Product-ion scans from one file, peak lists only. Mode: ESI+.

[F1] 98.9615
80.974 999
62.962 274
41.038 206
55.931 75
56.940 46

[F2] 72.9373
55.935 999
72.937 980
45.033 166
57.058 156
43.018 99
41.038 71
44.996 46
70.194 17
57.083 10

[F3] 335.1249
335.123 999
204.988 114
196.879 107
241.881 99
212.896 81
46.064 46
219.168 38

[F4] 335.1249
335.125 999
64.977 165
261.972 145
45.033 82
233.133 77
258.180 73
62.981 52
258.996 49
266.986 26
121.098 21
226.889 19
289.140 18
62.997 14
233.173 7

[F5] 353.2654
353.265 999
217.018 463
308.257 437
247.920 432
72.079 368
309.270 318
235.175 248
90.975 225
103.040 132
297.771 110
322.806 78
73.038 73
64.976 51
123.080 42
129.857 34

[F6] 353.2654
72.084 999
148.952 410
80.947 387
101.054 376
90.975 358
277.180 331
217.019 324
247.125 285
210.900 276
263.021 273
307.152 251
321.192 224
321.243 214
241.094 209
309.275 203
228.031 145
207.213 138
307.172 132

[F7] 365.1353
365.135 999
324.229 80
126.051 77
320.787 48
185.045 41
307.278 39
319.232 38
146.980 35
199.143 34
333.159 31
310.366 27
177.078 12
362.682 12
206.952 10

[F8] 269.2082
64.977 999
269.204 775
226.255 536
55.054 499
134.017 437
61.039 403
173.053 284
136.930 98
65.084 65
71.047 63
61.061 23
51.940 13

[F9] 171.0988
68.935 999
57.035 958
86.946 777
55.053 651
110.951 550
139.885 334
143.085 117
68.965 63
96.938 32

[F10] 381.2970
381.297 999
181.082 430
211.002 389
90.976 387
64.977 309
214.903 218
101.060 209
223.163 204
246.822 173
274.790 168
46.064 166
73.037 110
49.932 80
338.248 44

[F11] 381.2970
381.295 999
117.960 543
139.146 486
192.147 315
170.116 303
288.219 243
179.174 230
231.923 225
303.199 202
277.166 177
69.069 153
74.093 120
210.045 79
248.132 73
117.983 65
231.747 64
348.966 62
289.182 24

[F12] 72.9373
55.935 999
72.937 644
45.034 551
44.049 345
41.039 337
42.035 121
42.999 81
56.934 56
56.035 50
44.166 38
56.159 30
50.866 19
55.962 10

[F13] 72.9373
55.935 999
72.937 437
44.050 368
45.034 234
41.026 199
41.039 177
57.057 169
43.017 146
44.014 124
45.554 37
45.014 36
45.951 35
44.482 18
56.078 13

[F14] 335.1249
335.122 999
245.794 241
111.002 113
219.207 103
259.900 92
219.133 88
228.904 88
219.175 44
258.990 35
202.811 22
229.735 19

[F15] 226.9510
90.977 999
167.018 166
61.041 108
79.053 64
176.997 49
71.012 47
134.994 45
167.856 45
91.106 10

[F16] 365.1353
365.134 999
240.231 155
203.053 148
197.128 86
307.269 71
262.211 70
243.075 46
90.976 42
203.036 32
267.157 25
182.864 18
164.868 16
149.028 16
203.095 13
319.177 8

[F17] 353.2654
353.261 999
80.949 824
90.093 519
308.259 315
57.069 310
72.079 301
109.064 286
296.175 270
137.056 246
81.066 144
146.914 129
90.977 116
307.188 107
226.174 102
205.988 102
196.121 88
323.803 86
203.044 56

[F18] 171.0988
55.055 999
45.034 764
46.064 571
128.947 558
49.945 418
97.936 242
51.940 224
109.956 158
53.947 151
83.050 105

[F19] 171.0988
84.961 999
98.935 476
72.079 410
137.965 365
93.973 341
51.942 330
97.935 252
43.054 241
111.080 214
69.940 205
98.964 151
67.934 128
53.947 117
44.943 111
96.938 72
54.073 44

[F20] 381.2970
381.296 999
117.054 385
90.977 377
247.240 314
349.170 261
313.118 175
350.279 162
151.111 140
246.928 126
171.064 110
349.214 95
167.067 55
199.885 16
91.013 14

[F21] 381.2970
381.295 999
73.038 241
61.039 177
88.975 143
178.057 129
366.223 113
273.864 111
60.043 103
304.944 91
336.203 81
323.246 22
73.069 15
178.086 14

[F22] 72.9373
72.937 999
44.050 394
41.039 269
45.034 184
55.934 183
44.998 126
46.064 114
43.018 73
45.270 20
41.062 18
42.035 17
46.083 11
42.999 10

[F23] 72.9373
72.937 999
44.049 966
45.034 639
55.934 616
56.048 134
58.066 121
41.039 118
70.067 81
46.066 73
42.033 32
42.320 26
44.074 16

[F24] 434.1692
237.077 999
163.060 249
85.102 126
71.088 86
238.078 73
57.070 65
72.088 61
64.976 59
90.977 46
207.070 45
133.045 38
281.048 34
267.038 32
136.876 29
338.816 26
86.101 24
100.111 22
354.858 19

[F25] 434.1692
237.079 999
238.080 274
163.059 267
401.811 45
73.046 42
311.095 39
229.906 37
365.979 34
177.110 29
119.082 22
220.930 20
164.065 19
85.098 16
279.799 16
385.117 13
377.074 13
237.758 13
90.977 13

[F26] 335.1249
335.123 999
198.969 298
258.997 285
279.818 254
46.066 228
189.017 182
90.975 157
228.982 122
99.080 84
271.197 60
196.873 45
279.052 38
303.778 22
259.056 14

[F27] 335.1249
335.123 999
231.093 199
303.212 188
247.200 159
91.053 130
235.124 101
320.240 60
288.993 52
259.942 49
191.065 37
219.170 30
231.150 17

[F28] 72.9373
44.050 999
72.937 620
55.935 466
42.034 391
45.033 157
70.065 156
41.039 133
44.011 118
45.053 83
43.018 79
56.555 65
57.056 59
44.998 47
56.049 39
56.140 28
56.105 21

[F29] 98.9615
80.973 999
53.939 282
46.968 44
56.941 36
47.029 18

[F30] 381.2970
381.296 999
74.098 308
158.965 283
57.069 244
90.977 220
64.978 175
73.037 157
195.004 152
361.044 141
335.155 139
117.961 138
124.119 135
184.120 71
246.958 71
87.045 69
221.223 65
349.187 63
59.048 51

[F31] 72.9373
72.936 999
44.050 383
55.934 269
41.039 190
46.064 110
45.034 97
45.053 92
43.083 67
55.141 54
56.434 38
57.482 28

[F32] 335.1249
335.125 999
279.057 165
303.229 97
64.978 76
277.176 36
258.994 27
228.904 14

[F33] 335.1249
335.123 999
90.976 75
117.962 70
198.809 65
289.128 53
247.169 53
269.248 47
303.744 45
162.989 44
287.118 41
177.163 32
167.029 19
88.977 9
199.055 6

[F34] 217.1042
156.868 999
217.102 720
72.045 678
84.938 496
67.935 392
157.876 312
123.928 278
160.098 266
189.087 252
168.867 229
111.893 217
55.936 164
184.858 158
80.903 153
134.094 152
80.947 140
51.940 84
160.137 16

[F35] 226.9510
90.977 999
167.009 108
73.039 89
73.047 85
150.865 61
151.068 47
170.866 41
169.099 32
69.068 23
137.009 13

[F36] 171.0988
96.939 999
142.074 360
126.965 329
144.078 303
45.035 296
46.065 263
93.975 258
98.935 138
108.969 104
126.989 46
156.089 30
96.981 28
144.119 18

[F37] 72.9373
55.935 999
72.937 832
45.034 308
44.050 264
44.997 221
46.066 210
58.039 145
45.053 119
43.000 107
43.054 65
43.038 39
43.017 26
56.291 21
44.663 16
44.077 12

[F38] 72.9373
55.934 999
72.937 680
45.034 262
44.050 244
41.039 125
46.064 77
56.940 37
58.406 29
43.015 26
45.431 16
55.964 13

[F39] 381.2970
381.292 999
45.032 214
64.976 96
90.973 76
117.028 75
171.137 66
261.099 50
303.157 48
245.885 44
89.057 42
323.098 37

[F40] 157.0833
52.948 999
96.937 454
83.928 303
57.935 248
94.963 244
94.941 224
84.937 223
67.952 205
157.084 181
95.953 175
55.053 155
44.013 115
100.954 45
67.986 11

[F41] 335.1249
335.128 999
228.908 194
232.105 177
90.975 151
247.170 129
303.139 101
261.773 94
288.797 31
241.135 17

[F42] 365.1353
365.132 999
263.119 263
90.974 204
191.065 185
262.213 159
347.290 153
126.053 129
334.862 122
185.034 108
337.085 108
276.175 97
298.011 96
333.200 59
243.096 41
240.225 38
347.331 23
263.176 20
221.167 18

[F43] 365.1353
365.133 999
243.097 197
126.053 164
85.063 97
57.936 97
185.038 80
75.045 74
333.074 49
253.032 32
206.940 23
307.268 23
230.294 17
206.963 8
126.094 6
333.194 6

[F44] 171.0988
96.929 999
55.056 745
56.050 718
93.973 536
53.940 490
59.013 421
97.937 406
116.001 381
93.071 335
62.990 312

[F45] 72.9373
55.934 999
72.937 629
45.034 534
44.050 406
43.001 139
58.022 128
57.052 113
43.017 61
58.058 40

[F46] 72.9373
72.938 999
55.935 909
45.034 438
44.049 310
57.059 180
42.035 75
43.017 33
56.098 31
44.070 18
44.399 14
57.083 14

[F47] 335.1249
335.126 999
64.977 360
305.030 171
243.819 86
279.065 70
233.041 65
267.151 50
227.909 48
317.129 46
228.908 15

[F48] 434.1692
237.078 999
163.060 208
238.077 118
385.113 72
64.978 50
85.027 29
158.962 29
207.069 28
434.168 28
415.799 26
270.089 25
58.072 21
281.049 20
71.084 16
376.250 15
416.351 15
311.775 13
311.102 12

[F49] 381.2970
381.298 999
113.021 228
268.895 221
111.982 176
241.159 170
177.112 140
333.050 81
253.026 45
248.229 36
253.080 31
116.054 21
90.975 15
268.960 11
112.014 10
123.077 7
241.234 5

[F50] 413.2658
413.269 999
189.013 254
115.073 182
192.904 164
107.089 141
353.817 139
125.062 135
156.990 121
171.001 120
301.139 114
277.801 108
88.977 96
381.233 95
301.105 89
178.130 87
367.796 87
339.799 83
211.092 81

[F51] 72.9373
72.937 999
55.935 617
45.034 535
44.050 365
41.039 260
43.018 202
45.053 170
43.054 73
42.033 70
56.163 26
45.211 17
57.050 14
41.455 14

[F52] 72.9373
72.937 999
55.935 828
45.034 317
44.051 284
41.039 187
42.034 81
42.374 43
46.064 26

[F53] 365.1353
365.136 999
301.163 175
126.051 135
203.052 99
307.264 84
322.345 75
333.958 63
324.223 59
123.081 55
275.796 54
182.903 47
243.096 43
262.218 40
90.977 28
92.980 23
320.794 18
319.781 17
243.114 12

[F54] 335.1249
335.126 999
64.976 353
83.086 273
233.073 204
198.971 88
229.197 82
107.965 58
258.991 57
303.221 56
293.151 54
317.098 50
289.128 27
119.087 21

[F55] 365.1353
365.134 999
262.213 147
288.007 118
196.977 114
229.905 106
234.127 95
258.935 87
129.102 79
305.133 68
194.127 61
185.043 38
275.794 25
194.140 24
197.015 17
243.096 11

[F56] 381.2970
381.294 999
58.066 523
211.090 447
117.957 359
349.033 296
362.180 198
289.172 191
200.948 190
266.209 141
223.106 121
57.068 81
145.065 60
252.235 44
349.083 27
121.101 25
349.129 11

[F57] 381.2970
381.294 999
76.998 497
90.974 345
123.041 333
156.008 275
252.126 180
191.063 174
291.237 154
81.068 104
350.116 96
349.265 71
43.054 67
278.235 57
147.911 57
335.249 39
156.045 32
130.826 29
77.046 14

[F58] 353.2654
353.262 999
73.041 629
72.079 600
69.070 359
97.100 212
321.229 174
180.129 131
83.088 103
277.892 103
189.911 96
212.143 91
293.070 76
308.268 58
250.085 40
228.199 40
308.176 39
289.180 30
73.074 19

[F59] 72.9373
55.934 999
45.034 968
44.050 735
72.935 189
42.034 177
41.040 175
43.017 136
57.057 110
44.376 52
53.936 44
45.090 44
44.997 30
44.075 22
71.067 19
41.380 15

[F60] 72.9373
72.937 999
44.050 859
55.935 598
45.034 534
42.034 264
44.014 222
71.067 133
43.054 108
62.293 57
45.141 42
56.796 30
43.017 19
44.387 11
45.065 10

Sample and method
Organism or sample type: Homo sapiens
Acquired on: 6545 Q-TOF LC/MS
Project: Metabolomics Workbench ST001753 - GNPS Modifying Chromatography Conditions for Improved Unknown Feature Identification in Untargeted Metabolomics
